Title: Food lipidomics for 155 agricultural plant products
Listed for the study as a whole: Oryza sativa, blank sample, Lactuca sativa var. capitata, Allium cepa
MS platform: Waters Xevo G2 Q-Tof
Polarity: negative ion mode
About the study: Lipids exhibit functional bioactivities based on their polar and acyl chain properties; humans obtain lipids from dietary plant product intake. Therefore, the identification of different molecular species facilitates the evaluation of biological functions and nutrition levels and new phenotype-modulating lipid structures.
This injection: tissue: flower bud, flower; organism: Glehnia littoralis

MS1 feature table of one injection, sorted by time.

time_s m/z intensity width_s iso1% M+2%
670 187.942 2.4e2 5 - -
670 486.288 3.7e2 2 - -
670 734.463 4.5e2 1 - -
670 159.978 2.5e2 2 - -
671 221.841 3.2e2 2 - -
671 324.712 2.2e2 2 - -
671 699.499 7.8e2 9 - -
671 148.049 6.9e2 2 - -
671 755.435 3.3e2 2 - -
672 123.059 2.6e2 4 - -
672 142.881 6.7e2 5 - -
672 221.844 2.8e2 3 - -
673 698.483 5.2e2 5 - -
673 673.475 7.7e2 4 - -
673 101.934 3.9e2 3 - -
673 159.981 3.4e2 2 - -
673 182.833 2.3e2 1 - -
673 127.053 2.2e2 1 - -
674 696.467 5.0e2 4 - -
674 320.716 4.5e2 3 - -
674 138.017 2.6e2 1 - -
674 322.717 6.1e2 2 - -
674 322.712 5.2e2 4 - -
674 734.459 2.7e2 3 - -
675 123.055 2.1e2 3 - -
675 221.839 5.2e2 2 - -
675 195.811 4.6e2 7 - -
676 187.942 4.0e2 3 - -
676 698.485 3.4e2 3 - -
676 199.806 3.2e2 4 - -
676 696.477 5.4e2 3 - -
677 219.846 5.0e2 2 - -
677 221.850 3.2e2 2 - -
677 672.471 5.9e2 5 - -
677 485.281 2.2e2 4 - -
677 197.806 8.3e2 2 - -
677 146.961 3.8e2 3 - -
677 182.834 2.5e2 3 - -
677 319.227 2.1e2 2 - -
678 146.967 4.1e2 6 - -
678 755.439 2.6e2 2 - -
678 700.496 2.3e2 3 - -
678 120.057 2.0e2 2 - -
678 322.718 5.4e2 4 - -
678 144.881 5.3e2 8 - -
678 199.804 3.2e2 5 - -
678 756.433 2.9e2 2 - -
679 219.842 3.4e2 3 - -
679 699.507 5.2e2 3 - -
679 300.201 4.0e2 3 - -
679 286.760 2.7e2 2 - -
679 698.481 5.9e2 3 - -
680 320.714 3.4e2 2 - -
680 731.438 2.5e2 2 - -
681 106.040 2.2e2 2 - -
681 146.876 2.2e2 3 - -
681 672.466 4.4e2 4 - -
681 187.941 3.1e2 1 - -
681 756.440 6.3e2 1 - -
681 221.843 2.7e2 2 - -
681 231.930 2.5e2 2 - -
681 197.801 3.2e2 2 - -
682 322.712 5.8e2 6 - -
682 195.808 6.8e2 3 - -
682 159.975 2.4e2 4 - -
682 130.040 2.6e2 3 - -
682 182.837 2.1e2 2 - -
683 187.944 4.8e2 3 - -
683 162.895 2.5e2 2 - -
683 124.049 2.2e2 3 - -
683 319.230 2.3e2 2 - -
683 221.838 3.1e2 4 - -
683 318.720 2.2e2 4 - -
683 219.843 5.1e2 2 - -
684 762.495 2.4e2 1 - -
684 146.958 9.3e2 2 - -
684 320.716 6.0e2 2 - -
684 134.033 3.9e2 2 - -
684 755.436 2.5e2 2 - -
685 322.714 3.2e2 2 - -
685 136.054 2.8e2 2 - -
685 699.500 6.1e2 4 - -
685 673.484 4.3e2 2 - -
685 123.056 2.9e2 2 - -
686 344.184 2.8e2 1 - -
686 674.489 2.4e2 3 - -
686 698.490 4.4e2 3 - -
686 756.444 2.2e2 2 - -
686 782.457 2.1e2 2 - -
687 146.966 4.7e2 7 - -
687 162.838 2.6e2 2 - -
687 181.048 3.4e2 2 - -
687 320.718 4.7e2 2 - -
687 261.891 2.0e2 2 - -
687 197.808 9.2e2 3 - -
687 221.844 3.1e2 4 - -
687 257.821 2.7e2 2 - -
688 195.814 5.6e2 2 - -
688 322.712 3.8e2 2 - -
688 121.040 2.5e2 3 - -
688 101.934 2.4e2 3 - -
688 144.876 2.2e2 2 - -
688 672.474 5.6e2 6 - -
688 142.880 3.3e2 5 - -
688 696.460 3.2e2 4 - -
688 673.482 4.0e2 2 - -
688 142.883 2.8e2 3 - -
689 158.973 8.5e2 2 - -
689 219.846 7.0e2 5 - -
689 300.202 3.4e2 1 - -
690 187.941 2.5e2 3 - -
690 159.979 2.6e2 3 - -
690 485.288 2.0e2 3 - -
690 123.054 2.7e2 4 - -
691 144.883 4.1e2 2 - -
691 182.835 2.1e2 2 - -
691 699.494 8.5e2 2 - -
691 299.203 7.6e2 6 - -
691 146.963 5.0e2 3 - -
691 137.015 4.7e2 2 - -
691 255.823 4.2e2 2 - -
691 199.806 2.3e2 2 - -
692 146.878 4.4e2 2 - -
692 698.493 4.3e2 2 - -
692 696.475 4.3e2 2 - -
692 322.715 6.7e2 4 - -
692 144.880 3.6e2 2 - -
692 106.040 3.3e2 2 - -
693 146.967 5.7e2 2 - -
693 286.755 2.0e2 3 - -
693 299.197 6.8e2 1 - -
693 673.477 3.9e2 3 - -
693 125.035 2.0e2 2 - -
694 699.489 7.1e2 5 - -
694 195.807 5.6e2 3 - -
694 187.942 2.1e2 2 - -
694 322.719 4.0e2 1 - -
694 146.964 3.7e2 2 - -
694 696.467 3.1e2 2 - -
694 137.007 2.0e2 2 - -
694 257.820 2.0e2 2 - -
694 300.208 3.6e2 3 - -
694 318.726 6.5e2 1 - -
695 199.806 2.5e2 2 - -
695 127.048 3.7e2 1 - -
695 139.007 3.7e2 2 - -
696 219.844 6.7e2 5 - -
696 144.882 4.1e2 2 - -
696 106.038 2.8e2 5 - -
697 257.826 2.3e2 3 - -
697 322.715 7.8e2 4 - -
697 673.481 4.2e2 3 - -
697 734.461 3.7e2 2 - -
697 123.053 3.1e2 2 - -
697 257.819 2.3e2 3 - -
697 700.488 2.5e2 3 - -
697 158.892 2.3e2 2 - -
697 758.453 4.5e2 1 - -
697 318.718 2.6e2 2 - -
698 485.300 2.2e2 3 - -
698 672.469 5.4e2 9 - -
698 133.043 3.6e2 2 - -
698 182.836 3.5e2 3 - -
699 695.463 8.4e2 2 - -
699 221.844 3.8e2 4 - -
699 187.937 2.3e2 2 - -
699 699.506 6.1e2 3 - -
699 142.882 4.4e2 1 - -
699 199.802 2.9e2 4 - -
700 320.713 3.3e2 2 - -
700 430.631 2.9e2 2 - -
700 159.971 2.5e2 1 - -
700 134.035 2.5e2 2 - -
700 148.051 2.4e2 2 - -
700 150.064 2.1e2 3 - -
700 673.478 7.2e2 3 - -
701 139.004 2.3e2 2 - -
701 123.055 2.1e2 1 - -
701 102.931 2.1e2 2 - -
702 780.453 4.0e2 2 - -
702 693.462 2.4e2 3 - -
702 197.805 6.0e2 3 - -
703 699.502 6.7e2 4 66 -
703 324.710 2.0e2 2 - -
704 320.715 5.7e2 3 - -
704 673.467 5.2e2 1 - -
704 106.040 2.1e2 2 - -
704 673.485 4.2e2 3 - -
704 255.819 3.3e2 3 - -
704 300.209 3.3e2 1 - -
704 672.467 3.9e2 3 - -
704 157.933 3.5e2 2 - -
704 318.721 2.0e2 3 - -
705 144.881 4.8e2 3 - -
705 428.636 2.4e2 2 - -
705 101.935 2.2e2 4 - -
705 159.974 4.5e2 1 - -
705 197.806 6.3e2 3 - -
705 199.802 3.8e2 5 - -
705 698.479 3.7e2 2 - -
